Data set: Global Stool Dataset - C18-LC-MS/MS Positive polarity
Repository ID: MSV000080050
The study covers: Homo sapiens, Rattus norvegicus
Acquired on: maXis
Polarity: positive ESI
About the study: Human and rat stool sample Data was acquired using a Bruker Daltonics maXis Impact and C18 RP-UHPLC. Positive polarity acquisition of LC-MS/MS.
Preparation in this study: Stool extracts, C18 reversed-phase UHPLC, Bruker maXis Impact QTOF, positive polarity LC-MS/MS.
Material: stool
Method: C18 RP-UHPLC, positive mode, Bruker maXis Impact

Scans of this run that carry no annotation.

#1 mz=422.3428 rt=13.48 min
80.8878 (139), 120.0861 (123), 121.0651 (999), 158.9959 (134), 167.0347 (137), 170.9964 (173), 174.9926 (289), 175.0277 (150), 184.9909 (123), 187.0260 (160), 191.0187 (123), 197.0618 (166), 200.1071 (217), 209.0802 (127), 217.0366 (181), 243.0148 (125), 285.2451 (160), 302.2830 (166), 332.2284 (150), 341.1977 (181), 359.2199 (125), 422.3396 (953)

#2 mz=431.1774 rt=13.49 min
105.0688 (74), 149.0621 (84), 151.0766 (133), 152.0832 (123), 153.0837 (71), 161.0573 (95), 164.0809 (298), 165.0902 (71), 173.0940 (74), 173.1343 (71), 176.0851 (100), 177.0919 (109), 188.0988 (108), 189.0893 (160), 191.1071 (647), 192.1099 (160), 203.1080 (97), 295.2942 (80), 401.1851 (82), 415.1448 (95), 416.1454 (133), 431.1766 (999)

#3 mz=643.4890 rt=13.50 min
149.0284 (115), 177.1035 (108), 187.0670 (117), 227.0995 (122), 261.2197 (122), 263.1712 (113), 269.2902 (115), 299.1307 (115), 318.0681 (115), 337.2346 (139), 341.2096 (139), 361.1309 (125), 361.2302 (136), 362.2390 (161), 391.2856 (109), 529.4462 (124), 579.8889 (122), 582.9372 (132), 641.4180 (136), 641.4759 (429), 641.5592 (129), 643.4868 (999)

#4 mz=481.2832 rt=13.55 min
98.9602 (77), 164.0681 (95), 165.0907 (90), 178.1316 (73), 189.0083 (92), 207.9982 (74), 245.1079 (74), 291.9412 (79), 300.7969 (75), 303.2496 (82), 312.9733 (82), 322.2222 (91), 324.1948 (90), 339.1774 (95), 344.1484 (82), 354.1205 (96), 371.1452 (101), 381.2149 (98), 392.6867 (86), 479.2554 (111), 479.3076 (111), 481.2822 (999)

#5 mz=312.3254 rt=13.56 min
123.0481 (75), 133.0671 (79), 135.1156 (100), 138.0940 (76), 147.1248 (93), 149.0600 (81), 155.0872 (72), 159.1133 (84), 161.1254 (80), 167.0888 (77), 172.0871 (72), 177.1617 (79), 187.0969 (75), 195.0980 (75), 213.0974 (81), 227.1031 (99), 230.1477 (85), 259.1357 (88), 267.1709 (86), 297.2018 (70), 310.3089 (79), 312.3244 (999)

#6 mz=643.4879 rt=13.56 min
163.9128 (108), 184.8930 (133), 191.1480 (105), 259.8081 (137), 294.7123 (108), 339.3421 (117), 343.1867 (107), 344.1558 (117), 357.3296 (142), 361.2304 (445), 438.2914 (145), 473.1611 (150), 483.0837 (113), 507.3664 (108), 591.3515 (135), 624.5084 (107), 625.4819 (127), 626.4823 (120), 641.4206 (118), 641.4728 (809), 641.5347 (175), 643.4899 (999)

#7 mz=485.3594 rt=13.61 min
109.1002 (37), 158.1019 (37), 167.0477 (35), 193.1263 (55), 202.0867 (41), 203.1278 (38), 208.0988 (35), 265.0600 (39), 341.0650 (35), 347.1455 (35), 348.2982 (44), 357.0967 (34), 398.9031 (39), 419.9608 (33), 441.1550 (35), 450.3371 (44), 451.4134 (38), 456.5252 (34), 465.2217 (39), 483.2944 (33), 483.3525 (61), 485.3600 (999)

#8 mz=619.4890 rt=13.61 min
267.9438 (167), 287.9445 (151), 289.9423 (105), 311.9503 (102), 331.9536 (197), 332.9305 (112), 337.2368 (126), 339.2491 (255), 340.2517 (131), 351.9556 (104), 373.9680 (126), 393.9705 (260), 411.9770 (126), 413.9739 (107), 455.9842 (284), 475.9900 (201), 477.9890 (311), 540.0062 (999), 541.0046 (122), 558.0154 (408), 617.4785 (307), 619.4871 (566)

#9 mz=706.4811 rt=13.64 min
117.0893 (133), 158.1044 (121), 184.0768 (141), 233.1761 (136), 291.2080 (141), 303.7967 (138), 320.2996 (204), 371.2408 (132), 380.2434 (147), 438.2847 (202), 447.2967 (266), 467.3021 (285), 467.8104 (163), 496.3367 (138), 496.8194 (147), 506.3297 (135), 563.3736 (125), 621.4064 (146), 679.4572 (227), 682.4583 (171), 704.8062 (174), 706.4785 (999)

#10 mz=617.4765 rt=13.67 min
120.0851 (266), 123.9958 (225), 181.1255 (221), 186.9609 (237), 267.1741 (228), 307.0969 (240), 321.2024 (281), 330.9942 (316), 337.0172 (243), 339.2509 (598), 340.2544 (316), 351.9634 (228), 415.9713 (266), 477.9885 (237), 478.0941 (243), 511.9523 (247), 540.0061 (822), 558.0126 (269), 614.5425 (446), 615.4655 (474), 615.5542 (364), 617.4759 (999)

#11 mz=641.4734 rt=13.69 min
119.0830 (141), 149.0988 (126), 187.1431 (129), 191.0188 (122), 191.2001 (131), 279.1380 (124), 335.1660 (126), 339.3185 (135), 343.2302 (135), 344.2700 (141), 361.2370 (228), 363.2492 (180), 370.3605 (135), 387.2305 (124), 430.2678 (129), 446.2840 (155), 546.4064 (133), 572.4504 (124), 639.3974 (211), 639.4557 (143), 639.5575 (216), 641.4749 (999)

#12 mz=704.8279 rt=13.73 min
108.0878 (378), 115.0783 (446), 175.1320 (639), 215.1438 (585), 217.1819 (378), 355.0672 (716), 357.0608 (472), 380.2473 (400), 389.2462 (859), 409.2679 (603), 438.2840 (846), 438.7767 (999), 447.2895 (567), 448.7689 (428), 461.8021 (382), 467.3066 (679), 489.3333 (378), 496.8362 (423), 506.3395 (432), 525.8458 (423), 575.3692 (428), 621.4218 (549)
